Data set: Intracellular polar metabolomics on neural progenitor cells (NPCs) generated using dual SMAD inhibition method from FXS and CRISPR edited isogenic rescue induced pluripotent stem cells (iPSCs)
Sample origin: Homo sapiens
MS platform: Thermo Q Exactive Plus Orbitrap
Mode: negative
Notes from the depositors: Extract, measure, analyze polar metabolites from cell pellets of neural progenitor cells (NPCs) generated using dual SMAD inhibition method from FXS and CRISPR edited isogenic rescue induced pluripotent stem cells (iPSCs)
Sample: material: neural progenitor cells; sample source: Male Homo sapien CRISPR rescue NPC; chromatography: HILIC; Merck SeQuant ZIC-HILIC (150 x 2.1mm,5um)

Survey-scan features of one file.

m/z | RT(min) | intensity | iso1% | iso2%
132.037 | 10.96 | 7.0e4 | - | -
191.010 | 10.98 | 6.9e5 | - | -
80.964 | 10.98 | 5.8e5 | - | -
191.007 | 10.98 | 2.6e5 | - | -
191.004 | 10.98 | 1.4e5 | - | -
212.989 | 10.98 | 1.1e5 | - | -
542.929 | 10.98 | 9.0e4 | - | -
154.050 | 10.98 | 7.8e4 | - | -
185.154 | 10.98 | 7.5e4 | - | -
231.000 | 11.01 | 1.2e5 | - | -
113.012 | 11.01 | 1.2e5 | - | -
200.057 | 11.01 | 1.0e5 | - | -
94.976 | 11.01 | 9.7e4 | - | -
176.046 | 11.01 | 8.4e4 | - | -
189.040 | 11.01 | 7.7e4 | - | -
213.078 | 11.01 | 7.4e4 | - | -
205.073 | 11.01 | 7.0e4 | - | -
91.029 | 11.03 | 6.1e5 | - | -
109.003 | 11.03 | 1.0e5 | - | -
98.034 | 11.03 | 1.0e5 | - | -
88.011 | 11.03 | 8.1e4 | - | -
126.988 | 11.03 | 7.4e4 | - | -
262.057 | 11.06 | 2.3e5 | 7 | -
312.943 | 11.06 | 1.4e5 | 6 | -
296.983 | 11.08 | 2.0e5 | 5 | -
130.997 | 11.08 | 1.9e5 | - | -
133.059 | 11.08 | 1.1e5 | - | -
244.046 | 11.08 | 9.6e4 | - | -
161.082 | 11.08 | 8.8e4 | - | -
147.029 | 11.10 | 4.1e5 | - | -
111.019 | 11.10 | 4.0e5 | - | -
74.992 | 11.10 | 2.4e5 | - | -
190.936 | 11.10 | 2.1e5 | - | -
213.089 | 11.10 | 1.8e5 | - | -
134.071 | 11.10 | 1.8e5 | - | -
212.094 | 11.10 | 1.4e5 | - | -
200.094 | 11.10 | 1.4e5 | - | -
199.062 | 11.10 | 1.4e5 | - | -
119.060 | 11.10 | 1.3e5 | - | -
178.061 | 11.10 | 1.3e5 | - | -
211.073 | 11.10 | 1.2e5 | - | -
174.066 | 11.10 | 1.1e5 | - | -
330.953 | 11.10 | 1.0e5 | - | -
158.035 | 11.10 | 9.9e4 | - | -
204.088 | 11.10 | 9.3e4 | - | -
165.077 | 11.10 | 8.3e4 | - | -
149.035 | 11.10 | 8.1e4 | - | -
152.926 | 11.10 | 7.9e4 | - | -
191.029 | 11.13 | 5.0e5 | - | -
191.033 | 11.13 | 1.6e5 | - | -
409.110 | 11.13 | 7.0e4 | - | -
175.024 | 11.15 | 8.0e5 | - | -
80.964 | 11.15 | 5.6e5 | - | -
604.071 | 11.15 | 4.4e5 | - | -
157.013 | 11.15 | 3.0e5 | - | -
205.035 | 11.15 | 2.8e5 | - | -
190.992 | 11.15 | 2.1e5 | - | -
194.027 | 11.15 | 1.1e5 | - | -
136.949 | 11.15 | 1.0e5 | - | -
372.971 | 11.16 | 5.1e5 | - | -
191.104 | 11.18 | 1.9e5 | - | -
191.046 | 11.18 | 1.6e5 | - | -
191.037 | 11.18 | 1.6e5 | - | -
168.990 | 11.18 | 1.0e5 | - | -
111.003 | 11.18 | 9.9e4 | - | -
605.074 | 11.18 | 8.4e4 | 38 | -
133.051 | 11.20 | 6.0e5 | - | -
205.073 | 11.20 | 2.0e5 | - | -
228.089 | 11.20 | 1.9e5 | - | -
293.997 | 11.20 | 1.8e5 | - | -
230.068 | 11.20 | 1.2e5 | - | -
243.100 | 11.20 | 1.1e5 | - | -
155.035 | 11.20 | 1.1e5 | - | -
232.084 | 11.20 | 1.0e5 | - | -
250.987 | 11.20 | 9.2e4 | - | -
252.100 | 11.20 | 8.7e4 | - | -
249.089 | 11.20 | 7.8e4 | - | -
301.531 | 11.20 | 6.9e4 | - | -
294.994 | 11.22 | 6.1e5 | - | -
251.470 | 11.22 | 1.9e5 | 19 | -
146.024 | 11.22 | 9.5e4 | - | -
398.956 | 11.22 | 9.1e4 | - | -
263.041 | 11.22 | 8.9e4 | - | -
191.011 | 11.25 | 6.5e5 | - | -
133.050 | 11.25 | 4.4e5 | - | -
190.993 | 11.25 | 9.1e4 | - | -
122.043 | 11.25 | 8.3e4 | - | -
305.045 | 11.25 | 7.4e4 | - | -
80.964 | 11.27 | 5.3e5 | - | -
503.947 | 11.27 | 9.5e4 | 42 | 20
118.003 | 11.27 | 7.9e4 | - | -
351.033 | 11.28 | 1.4e5 | 15 | 11
482.979 | 11.30 | 1.1e5 | 26 | -
394.846 | 11.30 | 1.1e5 | - | -
402.045 | 11.30 | 1.4e5 | 23 | -
334.880 | 11.32 | 2.0e5 | 6 | -
190.934 | 11.32 | 1.6e5 | - | -
94.982 | 11.32 | 1.1e5 | - | -
286.068 | 11.33 | 3.7e5 | 12 | -
444.012 | 11.34 | 1.4e5 | 15 | -
